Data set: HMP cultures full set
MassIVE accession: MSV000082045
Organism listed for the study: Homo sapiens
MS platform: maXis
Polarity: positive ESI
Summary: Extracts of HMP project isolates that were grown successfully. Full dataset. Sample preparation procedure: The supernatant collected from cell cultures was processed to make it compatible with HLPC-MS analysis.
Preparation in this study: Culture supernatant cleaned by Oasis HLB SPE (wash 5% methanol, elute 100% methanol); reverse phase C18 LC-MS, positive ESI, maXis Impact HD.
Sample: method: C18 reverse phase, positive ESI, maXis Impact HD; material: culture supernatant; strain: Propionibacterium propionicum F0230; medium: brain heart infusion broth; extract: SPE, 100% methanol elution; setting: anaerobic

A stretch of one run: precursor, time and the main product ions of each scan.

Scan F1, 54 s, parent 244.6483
84.0803 4, 86.0967 10, 120.0789 4, 129.1013 5, 141.0643 18, 197.0913 100
198.0965 10, 217.1325 9

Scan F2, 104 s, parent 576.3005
110.0719 35, 120.0796 12, 129.1004 11, 155.0926 20, 207.1223 13, 217.1198 40
226.1177 12, 235.1203 13, 245.1299 23, 266.1235 20, 314.1704 100, 315.1687 13
331.1631 20, 363.1794 22, 419.7269 23, 420.2283 12, 428.2159 20, 462.2866 12
468.2477 12, 468.7466 13, 567.7895 12, 576.3032 36

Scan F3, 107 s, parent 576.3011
110.0716 19, 120.0794 11, 155.0921 15, 217.1194 23, 227.1380 9, 235.1184 14
245.1298 12, 266.1243 18, 314.1708 100, 315.1732 15, 347.1149 12, 349.1176 11
363.1778 16, 405.7234 11, 406.2227 8, 419.7217 27, 420.2260 8, 468.2411 15
468.7481 9, 573.3115 14, 574.3207 12, 576.2992 56

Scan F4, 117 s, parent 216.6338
81.0332 8, 84.0793 100, 85.0870 9, 85.1046 13, 109.0267 10, 113.0754 13
117.0522 8, 118.0669 16, 119.0670 8, 120.0788 40, 129.1011 47, 130.1031 9
146.0557 8, 151.0662 12, 159.0898 24, 160.0657 37, 167.0768 9, 169.0674 16
172.0764 9, 173.0491 10, 189.0486 9, 215.0890 13

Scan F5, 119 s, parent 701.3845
249.1205 100, 250.1240 15, 475.2495 11

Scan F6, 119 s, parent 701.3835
227.1387 5, 249.1202 100, 250.1253 14, 475.2501 14

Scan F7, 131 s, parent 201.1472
86.0961 100, 112.0856 6, 132.1009 9, 175.1190 13, 185.1041 4, 201.1461 5

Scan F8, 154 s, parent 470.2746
86.0969 4, 116.0710 6, 120.0793 5, 127.0861 18, 155.0806 18, 183.1486 4
229.1547 100, 230.1568 12, 342.2036 17, 342.7065 8, 356.2011 9, 390.7307 6
404.7298 18, 405.2280 9, 410.2499 4

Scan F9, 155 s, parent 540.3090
86.0965 24, 120.0813 5, 141.1037 4, 155.1184 9, 183.1133 9, 183.1500 13
195.1134 4, 200.1391 64, 201.1416 4, 211.1440 9, 215.1384 100, 216.1427 11
228.1339 19, 308.1994 6, 312.1942 4, 316.1863 8, 336.1555 17, 409.2429 4
417.7401 10, 418.2424 4, 537.3021 9

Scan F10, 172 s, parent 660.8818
84.0434 8, 86.0954 17, 120.0796 19, 167.1191 7, 169.1319 38, 183.1129 10
195.1126 10, 197.1292 36, 199.1069 18, 217.1352 13, 227.1017 28, 229.1174 11
245.1204 19, 247.1270 7, 296.1965 35, 342.1800 15, 344.1811 100, 345.1845 12
395.2637 22, 396.2682 11, 455.2632 11, 583.3257 23

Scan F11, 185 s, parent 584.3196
98.0977 11, 116.0718 28, 118.0276 9, 146.0334 67, 164.0441 78, 183.1512 17
211.1431 51, 212.1465 14, 227.1067 10, 229.1467 11, 231.1235 74, 232.1255 19
244.1233 9, 259.1185 61, 326.2072 100, 327.2099 15, 356.1727 67, 357.1813 12
360.1929 47, 469.2671 17, 581.2922 14, 582.2628 9

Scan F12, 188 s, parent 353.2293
91.0522 2, 103.0563 2, 107.0844 2, 119.0495 2, 126.1284 2, 156.0940 2
181.0975 2, 183.1141 3, 193.1338 2, 196.1290 10, 207.0614 2, 208.1145 2
223.1512 2, 229.0617 2, 233.1587 2, 270.1122 2, 283.0919 2, 333.1527 2
333.6611 2, 351.1778 2, 351.2126 5, 353.2309 100

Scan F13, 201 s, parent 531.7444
127.0864 9, 201.0702 8, 207.0964 9, 229.1562 13, 233.1013 11, 273.0928 10
277.1111 12, 279.0658 13, 305.1534 11, 331.6658 12, 345.1508 8, 372.1949 9
376.0480 10, 409.6885 11, 433.1895 14, 467.2239 41, 467.7065 8, 468.2390 9
522.2780 17, 523.7250 11, 525.2524 9, 531.7471 100

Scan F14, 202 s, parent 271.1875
106.0353 12, 121.1023 9, 123.1157 6, 144.0452 6, 145.1033 6, 149.1364 7
163.1427 6, 167.1434 8, 195.1310 16, 198.1298 6, 213.1843 6, 229.0480 9
230.1498 6, 247.0440 9, 253.1370 9, 255.1610 14, 256.2608 5, 271.1867 100

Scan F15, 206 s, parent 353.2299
86.0968 17, 94.0251 7, 95.0485 8, 98.9765 9, 123.1164 7, 138.0790 9
143.0857 17, 145.1016 11, 168.1431 8, 169.0979 8, 178.0920 8, 181.0912 11
185.0519 7, 193.0896 7, 270.1231 8, 270.1877 8, 306.1019 9, 320.1324 9
329.1000 7, 338.1283 8, 351.2107 20, 353.2288 100

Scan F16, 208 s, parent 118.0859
86.0272 15, 118.0864 100

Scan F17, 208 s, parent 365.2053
84.0778 60, 149.0208 70, 153.0992 73, 187.0603 98, 202.0654 70, 219.1140 63
227.0849 70, 233.1254 73, 263.0758 78, 265.1031 60, 266.1330 100, 271.0943 60
275.1488 83, 278.0864 85, 307.0807 65, 309.0244 60, 311.1612 100, 323.1584 63
325.0782 65, 335.1485 90, 359.1726 60, 363.1944 80

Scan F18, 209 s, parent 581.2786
158.0137 3, 230.1365 3, 256.0681 4, 259.0962 4, 324.1604 3, 345.6713 5
369.1678 5, 395.6861 4, 410.6656 3, 493.3258 3, 523.7454 4, 531.7375 15
532.2427 15, 532.7399 4, 533.2578 4, 536.1976 3, 543.1713 4, 546.4968 3
565.3181 4, 572.7665 6, 579.4160 3, 581.2799 100

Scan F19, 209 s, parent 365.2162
80.9416 5, 103.0568 5, 126.9870 7, 127.0872 6, 160.0634 8, 165.0565 6
174.0432 6, 204.0922 7, 210.0936 5, 218.0882 7, 245.1273 7, 252.1365 6
266.1324 5, 282.0530 6, 292.0975 7, 300.1001 7, 317.1903 9, 348.1520 5
363.1689 8, 363.2017 10, 363.2400 6, 365.2180 100

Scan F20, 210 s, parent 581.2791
226.0489 3, 275.0929 3, 340.6666 3, 345.6597 5, 350.1402 3, 370.1402 3
376.1676 3, 395.6927 6, 396.1941 3, 397.1537 3, 410.1838 3, 483.2366 4
508.7406 3, 522.7424 4, 531.7397 22, 532.2379 11, 532.7446 5, 536.1965 3
572.7615 6, 576.1753 3, 579.2560 3, 581.2773 100

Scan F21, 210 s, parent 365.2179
95.0812 10, 111.0671 9, 118.0636 10, 126.0541 10, 129.0658 11, 131.0731 8
136.0735 8, 138.0592 9, 141.0239 9, 186.1268 9, 206.1078 14, 230.0406 10
252.1519 9, 268.1316 40, 268.2981 11, 303.0742 8, 323.9768 9, 347.2392 8
360.2000 8, 363.2041 18, 363.6676 8, 365.2186 100

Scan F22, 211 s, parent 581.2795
140.0019 6, 167.1165 6, 171.1475 6, 195.1132 6, 244.9251 6, 257.0855 7
270.8136 6, 280.2169 7, 282.0799 11, 283.0987 8, 297.1449 8, 345.1668 6
346.6737 6, 349.1273 6, 387.2209 6, 396.1784 6, 420.0016 6, 451.9438 7
484.2401 8, 531.7415 18, 532.2515 8, 581.2775 100

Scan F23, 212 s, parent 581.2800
105.0351 14, 143.0652 12, 170.0585 13, 177.1176 11, 187.0025 11, 213.0748 13
217.1425 11, 230.0188 11, 277.0191 11, 287.1513 13, 300.1012 14, 301.0051 11
321.1363 12, 325.0607 16, 377.1638 12, 440.1133 14, 491.2260 11, 516.4763 13
531.7468 18, 573.7403 13, 578.3619 19, 581.2867 100

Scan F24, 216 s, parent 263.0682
84.0789 6, 90.9752 7, 97.9865 6, 108.0512 7, 120.0744 6, 131.9925 7
145.9634 9, 156.0848 7, 165.0518 6, 169.1258 6, 170.0683 6, 179.1753 8
204.0318 5, 219.0634 7, 220.1039 8, 220.9500 8, 224.0004 13, 227.1076 7
238.0182 6, 245.1777 8, 261.1199 6, 263.0696 100

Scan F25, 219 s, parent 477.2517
80.9474 13, 136.0633 9, 155.0814 9, 176.9770 8, 190.1659 7, 237.0533 9
240.0720 10, 243.0592 8, 243.0810 12, 253.1896 8, 264.1405 8, 351.1719 8
371.1465 8, 387.1479 7, 395.2294 11, 413.2386 14, 416.1714 9, 431.2520 49
432.2489 22, 449.2591 100, 450.2639 25, 475.2478 13

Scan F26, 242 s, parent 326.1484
84.9524 13, 91.9859 14, 135.0014 16, 140.0538 14, 167.0601 42, 168.0616 17
180.0638 12, 185.0695 100, 193.1008 12, 195.0566 13, 222.0613 11, 234.8821 13
237.9306 15, 244.7868 18, 246.1534 18, 252.9430 13, 262.1404 13, 268.9903 14
280.1478 70, 281.1411 21, 288.9529 14, 310.1958 23

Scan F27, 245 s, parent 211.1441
84.9583 5, 86.0982 20, 97.0738 3, 98.0561 11, 118.0351 7, 140.0419 4
140.1495 4, 154.0682 4, 155.1159 7, 161.0504 4, 165.9989 6, 185.1626 7
186.9727 8, 188.9147 2, 193.0531 5, 204.9821 4, 209.1270 7, 211.1450 100

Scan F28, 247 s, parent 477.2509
82.9305 11, 86.0633 17, 146.0618 14, 190.0540 13, 217.0830 11, 261.1452 15
284.1104 13, 284.9751 14, 301.0737 10, 354.8721 11, 357.2740 11, 359.1838 11
393.2138 14, 395.2289 26, 413.2365 56, 415.1584 10, 431.2490 54, 432.2537 17
449.2513 100, 450.2589 18, 469.3036 10, 470.7218 12

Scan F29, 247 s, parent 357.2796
83.0860 12, 104.0567 11, 108.0882 13, 110.1092 12, 135.1151 30, 147.1183 30
157.1018 12, 161.1254 21, 163.1366 21, 175.1447 12, 181.1275 14, 215.1782 19
216.1877 13, 220.9328 21, 221.1612 34, 247.1697 27, 275.2122 23, 279.0780 15
284.0270 13, 288.9322 16, 355.2723 15, 357.2799 100

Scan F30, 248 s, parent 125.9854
84.9589 100, 102.9700 9, 120.0465 13

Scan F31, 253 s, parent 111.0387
77.9986 5, 79.0185 32, 82.0405 6, 82.0643 24, 82.9980 5, 87.0037 82
88.0227 100, 96.0092 43, 97.0066 15, 97.0274 51, 98.0329 5, 99.0138 14
100.0103 6, 100.0314 7, 105.0160 8, 109.0353 5

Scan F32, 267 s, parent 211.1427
80.9460 8, 82.9442 11, 84.9598 6, 85.0642 9, 86.0936 15, 98.0633 10
108.0846 14, 130.9281 9, 155.1517 14, 168.0801 14, 170.9941 10, 183.1440 42
185.1687 9, 192.8833 9, 206.0583 10, 211.1440 100

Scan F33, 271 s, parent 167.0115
80.9470 5, 84.9595 100, 85.9663 5, 102.9680 14, 103.0492 9, 120.0715 9
124.0817 6, 125.0811 8, 125.9882 6, 126.1058 10, 140.1464 7, 149.0844 9
150.0581 6, 163.0138 9

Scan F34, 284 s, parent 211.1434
80.9466 7, 82.0275 7, 82.9406 8, 84.9598 8, 98.0581 10, 114.0928 10
117.9497 6, 138.1294 8, 140.1399 8, 150.0670 8, 150.9896 6, 151.0581 8
153.0655 5, 168.9239 5, 170.9436 8, 170.9907 7, 183.1374 12, 189.0377 9
189.1343 10, 192.0223 7, 192.0520 11, 211.1451 100

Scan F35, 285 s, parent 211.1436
84.9546 9, 86.0970 13, 100.0071 5, 106.9211 11, 113.0937 13, 114.0851 11
125.0717 9, 125.9855 11, 128.0831 7, 134.9908 12, 138.1170 8, 144.0013 7
147.9832 11, 159.0743 11, 165.0321 9, 165.1250 9, 174.9016 9, 202.0708 9
211.1418 100

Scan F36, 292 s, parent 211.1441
83.0120 7, 84.9593 9, 86.0892 6, 98.0771 11, 138.1263 8, 140.1478 6
144.0023 9, 149.9397 6, 155.1604 14, 158.9705 8, 165.1683 11, 167.0590 8
170.9560 6, 172.9776 9, 178.1146 12, 185.0016 12, 185.0730 9, 189.0476 10
189.9657 7, 190.0397 6, 207.9502 15, 211.1414 100

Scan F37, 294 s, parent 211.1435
80.9473 10, 86.0943 22, 114.0874 20, 135.1121 11, 138.1250 8, 140.1060 10
147.9852 5, 156.1607 6, 167.9475 7, 168.1345 8, 178.1145 5, 179.0038 12
185.1639 8, 211.1466 100

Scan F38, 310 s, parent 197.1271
97.9914 11, 115.9543 8, 124.1154 5, 125.9623 12, 133.0251 13, 133.9704 7
137.0360 8, 137.9222 12, 143.9749 11, 172.9742 21, 175.0000 11, 194.9925 8
197.1280 100

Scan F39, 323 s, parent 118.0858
95.0154 10, 118.0856 100

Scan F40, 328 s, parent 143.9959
79.0156 19, 81.0173 10, 84.9698 9, 85.0412 10, 86.0418 13, 88.0221 85
90.0174 8, 97.0279 100, 98.0556 12, 98.9856 8, 100.0303 11, 101.0686 10
102.0309 9, 102.9734 8, 104.0469 9, 109.0379 23, 111.0368 10, 113.0476 16
115.8556 12, 122.0217 9, 125.0210 15, 143.9966 18

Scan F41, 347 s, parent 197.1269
80.9510 9, 84.9597 7, 98.0647 11, 113.9643 6, 113.9849 7, 115.9589 18
120.0794 8, 131.9448 6, 133.9791 9, 134.0563 9, 140.9510 8, 151.9717 9
155.0117 10, 155.9005 7, 156.0677 7, 157.1019 8, 158.1556 7, 164.0413 8
169.1309 14, 173.9897 10, 179.9946 7, 197.1285 100

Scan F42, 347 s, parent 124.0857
79.0269 12, 80.0534 11, 83.0610 7, 84.0459 9, 84.9604 12, 90.0186 11
97.0269 23, 99.0244 11, 100.0271 12, 124.0862 100

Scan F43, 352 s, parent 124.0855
79.0206 8, 81.0141 7, 82.9437 5, 84.0424 8, 88.0245 55, 89.0269 10
90.0187 13, 97.0292 17, 99.0264 11, 100.0317 29, 109.0346 8, 113.0357 8
124.0855 100

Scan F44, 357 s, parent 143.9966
79.0193 18, 88.0230 100, 89.0281 7, 91.0268 9, 97.0281 76, 100.0316 18
102.0350 16, 102.9697 6, 103.0315 5, 109.0361 6, 111.0385 20, 120.0414 5

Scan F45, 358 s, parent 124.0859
79.0178 9, 80.0151 9, 83.0604 13, 88.0240 13, 90.0178 8, 97.0266 6
98.0267 10, 100.0309 25, 102.9698 7, 109.0340 16, 111.0307 7, 124.0859 100

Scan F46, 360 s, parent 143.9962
79.0181 18, 88.0231 100, 89.0240 4, 91.0284 4, 97.0303 7, 98.0291 4
100.0337 5, 111.0376 16

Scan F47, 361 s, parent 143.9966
79.0178 29, 80.0115 5, 81.0152 4, 88.0226 100, 97.0268 37, 100.0315 5
102.0402 4, 105.0166 5, 111.0383 10

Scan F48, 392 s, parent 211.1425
84.9578 8, 86.0981 21, 87.1012 5, 117.9545 5, 138.1313 4, 143.9964 15
151.0530 7, 152.1280 2, 154.0744 4, 159.0370 10, 164.0029 4, 168.0625 4
169.0141 7, 169.0926 8, 171.0649 3, 171.1066 4, 183.1448 15, 189.0313 3
191.8721 4, 192.1089 3, 211.1444 100

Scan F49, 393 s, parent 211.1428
80.9478 3, 82.0165 8, 84.9567 20, 86.0940 14, 95.0844 8, 98.0589 18
102.9690 8, 108.0454 8, 110.0714 9, 114.0882 8, 121.9678 6, 124.0181 11
125.9869 8, 127.0831 6, 129.0639 4, 139.1285 12, 155.0800 9, 183.1511 8
211.1451 100

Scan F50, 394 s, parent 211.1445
84.9594 21, 86.0942 10, 98.0518 8, 99.0658 6, 106.9600 7, 121.9501 8
125.0730 8, 125.9866 11, 127.9774 9, 138.1242 6, 143.1182 8, 146.0319 10
148.9448 7, 154.0739 10, 162.0005 4, 168.0783 6, 168.1299 7, 185.1656 7
186.9652 9, 187.0002 8, 189.0372 11, 211.1415 100

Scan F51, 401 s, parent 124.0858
79.0188 7, 84.0476 7, 84.0799 5, 89.0218 13, 99.0219 5, 100.0191 6
100.0338 7, 124.0856 100

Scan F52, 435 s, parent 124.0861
79.0206 8, 95.0601 7, 106.0602 6, 124.0870 100

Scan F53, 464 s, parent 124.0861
82.0536 5, 83.0615 6, 84.0506 5, 124.0852 100

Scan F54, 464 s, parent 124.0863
83.0595 5, 124.0860 100

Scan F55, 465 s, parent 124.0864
83.0599 4, 124.0868 100

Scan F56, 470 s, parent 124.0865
83.0622 7, 124.0863 100

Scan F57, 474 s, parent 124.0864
82.0676 3, 124.0856 100

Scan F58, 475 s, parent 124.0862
107.0622 2, 124.0857 100

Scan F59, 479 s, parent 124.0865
84.0560 2, 124.0858 100

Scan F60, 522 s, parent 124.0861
83.0599 5, 84.0440 2, 84.0557 3, 106.0601 2, 124.0863 100

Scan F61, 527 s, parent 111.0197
82.0641 100, 87.8937 45, 96.0076 73

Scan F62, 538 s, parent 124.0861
83.0601 8, 124.0868 100

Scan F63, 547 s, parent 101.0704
83.0844 8, 101.0702 100
